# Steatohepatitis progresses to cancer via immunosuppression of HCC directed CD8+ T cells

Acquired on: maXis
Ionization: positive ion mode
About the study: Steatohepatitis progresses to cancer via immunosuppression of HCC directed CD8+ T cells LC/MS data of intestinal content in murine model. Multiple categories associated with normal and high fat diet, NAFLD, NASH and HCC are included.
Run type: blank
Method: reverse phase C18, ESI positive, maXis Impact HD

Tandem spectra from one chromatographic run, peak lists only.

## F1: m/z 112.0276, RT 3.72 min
mz[81.0188]=9  mz[81.9590]=7  mz[84.0140]=8  mz[90.9431]=5  mz[91.9964]=9  mz[93.0210]=5  mz[98.9478]=6  mz[99.0204]=20  mz[103.0212]=11  mz[112.0272]=100

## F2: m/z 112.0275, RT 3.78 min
mz[78.9955]=7  mz[80.0079]=13  mz[100.0133]=14  mz[103.0176]=12  mz[107.0280]=20  mz[112.0274]=100

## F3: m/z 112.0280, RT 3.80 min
mz[78.9983]=11  mz[84.0127]=13  mz[89.0118]=9  mz[93.0205]=20  mz[98.0157]=10  mz[99.0207]=12  mz[103.0235]=8  mz[112.0280]=100

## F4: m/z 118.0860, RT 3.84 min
mz[98.9791]=4  mz[118.0855]=100

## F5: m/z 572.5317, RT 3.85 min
mz[131.0011]=14  mz[223.0465]=15  mz[254.9405]=14  mz[328.1511]=15  mz[337.1992]=21  mz[339.2289]=19  mz[386.7082]=15  mz[398.7661]=17  mz[454.0970]=15  mz[459.0315]=14  mz[485.9813]=16  mz[526.5025]=100  mz[527.0182]=31  mz[531.5080]=23

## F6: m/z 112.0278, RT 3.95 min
mz[84.0143]=14  mz[90.0144]=13  mz[93.0229]=21  mz[97.0048]=9  mz[99.0204]=25  mz[100.0126]=10  mz[112.0273]=100

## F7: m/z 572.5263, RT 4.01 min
mz[131.0040]=32  mz[175.9946]=14  mz[246.0319]=13  mz[327.0640]=13  mz[337.2130]=20  mz[363.4377]=16  mz[374.8374]=14  mz[377.1601]=15  mz[382.0882]=15  mz[421.2677]=12  mz[429.1355]=13  mz[488.9010]=12  mz[526.5040]=100  mz[527.0125]=20

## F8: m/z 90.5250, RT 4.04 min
mz[86.8825]=14  mz[87.0022]=100  mz[88.0204]=9

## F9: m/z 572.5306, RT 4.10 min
mz[149.0119]=14  mz[191.1798]=9  mz[205.1504]=9  mz[223.0421]=9  mz[230.1557]=8  mz[238.9744]=9  mz[243.1131]=9  mz[382.0734]=9  mz[401.9264]=8  mz[439.1341]=10  mz[496.1008]=9  mz[526.5030]=100  mz[527.0046]=19  mz[540.5159]=9

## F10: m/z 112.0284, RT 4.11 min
mz[84.0142]=11  mz[87.9996]=9  mz[90.0134]=18  mz[90.9469]=8  mz[93.0204]=45  mz[98.0074]=15  mz[99.0242]=20  mz[103.0242]=10  mz[106.0142]=13  mz[109.0187]=10  mz[112.0277]=100

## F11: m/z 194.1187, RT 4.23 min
mz[88.0391]=8  mz[120.0797]=5  mz[135.0469]=44  mz[137.1310]=5  mz[148.9984]=6  mz[150.9315]=6  mz[152.0078]=7  mz[152.9295]=7  mz[154.9685]=11  mz[157.0353]=10  mz[164.9854]=7  mz[166.9713]=5  mz[194.1203]=100

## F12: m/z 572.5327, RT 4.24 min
mz[130.9958]=22  mz[137.0919]=15  mz[219.9846]=19  mz[281.1361]=18  mz[304.9970]=14  mz[322.2189]=17  mz[339.2329]=23  mz[350.9459]=15  mz[395.4867]=29  mz[409.0825]=14  mz[443.8316]=15  mz[479.5727]=16  mz[489.4806]=16  mz[526.5056]=100

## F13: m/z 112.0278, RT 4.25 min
mz[79.0143]=7  mz[88.0205]=15  mz[93.0192]=20  mz[97.0091]=7  mz[99.0188]=24  mz[101.0247]=11  mz[106.0310]=6  mz[107.0144]=8  mz[109.0272]=9  mz[112.0277]=100

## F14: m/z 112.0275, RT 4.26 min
mz[81.0069]=7  mz[88.0056]=10  mz[93.0194]=12  mz[98.0156]=10  mz[99.0207]=11  mz[99.8730]=4  mz[100.9402]=8  mz[103.0237]=8  mz[107.0028]=9  mz[112.0269]=100

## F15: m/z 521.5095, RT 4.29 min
mz[166.0126]=20  mz[242.1514]=17  mz[243.2297]=15  mz[262.0957]=13  mz[264.1424]=12  mz[338.2111]=12  mz[339.2203]=19  mz[354.8951]=13  mz[383.0370]=16  mz[425.0125]=12  mz[428.2617]=15  mz[498.4961]=100  mz[500.5473]=20  mz[507.4953]=27

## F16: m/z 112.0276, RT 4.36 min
mz[75.0080]=8  mz[81.0077]=8  mz[82.9778]=5  mz[84.0154]=18  mz[88.0014]=5  mz[90.0149]=6  mz[98.0138]=7  mz[110.0157]=8  mz[112.0275]=100

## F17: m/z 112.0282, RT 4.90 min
mz[75.0072]=14  mz[80.0094]=17  mz[81.0085]=12  mz[88.0047]=18  mz[93.0185]=29  mz[97.0265]=8  mz[98.0170]=26  mz[99.0229]=11  mz[110.0290]=8  mz[112.0291]=100

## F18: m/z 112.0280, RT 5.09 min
mz[75.0084]=8  mz[84.0151]=8  mz[93.0193]=15  mz[99.0208]=13  mz[100.0289]=26  mz[112.0277]=100

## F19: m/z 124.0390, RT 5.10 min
mz[117.9567]=2  mz[124.0392]=100

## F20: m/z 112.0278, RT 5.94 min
mz[79.0177]=18  mz[88.0151]=7  mz[90.9482]=7  mz[93.0199]=16  mz[98.0175]=9  mz[99.0157]=4  mz[106.0134]=17  mz[109.0212]=22  mz[112.0281]=100

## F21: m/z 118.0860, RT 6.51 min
mz[80.2498]=5  mz[98.0163]=11  mz[108.5195]=9  mz[118.0847]=100

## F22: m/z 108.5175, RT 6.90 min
mz[78.4358]=5  mz[83.9972]=9  mz[89.5062]=12  mz[95.0104]=11  mz[96.5130]=12  mz[97.5121]=15  mz[98.5117]=100  mz[105.0081]=13

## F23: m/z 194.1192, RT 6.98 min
mz[98.9738]=10  mz[106.9553]=8  mz[120.0823]=8  mz[125.9397]=10  mz[131.0186]=8  mz[135.0470]=23  mz[146.0625]=9  mz[148.0247]=9  mz[149.0153]=9  mz[159.0115]=10  mz[167.0233]=9  mz[178.0130]=8  mz[192.1163]=10  mz[194.1202]=100

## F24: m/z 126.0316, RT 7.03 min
mz[79.0361]=9  mz[84.9581]=100  mz[102.9710]=26  mz[106.0208]=5  mz[120.9797]=12

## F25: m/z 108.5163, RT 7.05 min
mz[77.5002]=14  mz[82.9940]=13  mz[87.0053]=29  mz[95.0114]=10  mz[97.5158]=13  mz[98.5112]=100

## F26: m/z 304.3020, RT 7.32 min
mz[91.0532]=19  mz[140.0029]=12  mz[159.0169]=12  mz[170.9624]=9  mz[212.2351]=26  mz[239.1810]=9  mz[269.1465]=8  mz[279.9919]=5  mz[287.0288]=7  mz[302.3073]=7  mz[304.3043]=100

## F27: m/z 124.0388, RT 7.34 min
mz[84.9593]=7  mz[96.0666]=6  mz[113.0348]=4  mz[113.9630]=2  mz[117.0249]=4  mz[124.0377]=100

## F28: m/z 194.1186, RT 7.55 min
mz[107.0473]=7  mz[123.1191]=6  mz[131.0048]=18  mz[134.0701]=9  mz[135.0418]=43  mz[149.0133]=6  mz[152.9407]=10  mz[153.0027]=7  mz[154.9697]=15  mz[167.0243]=5  mz[170.9731]=9  mz[184.9860]=6  mz[185.0264]=14  mz[194.1201]=100

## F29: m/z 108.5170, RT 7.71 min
mz[86.3822]=5  mz[87.0012]=39  mz[89.0168]=14  mz[97.5126]=13  mz[98.5112]=100  mz[99.9447]=8

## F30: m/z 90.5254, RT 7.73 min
mz[78.4944]=13  mz[84.1140]=14  mz[87.0043]=100  mz[87.0626]=5  mz[87.5008]=12  mz[88.7734]=7
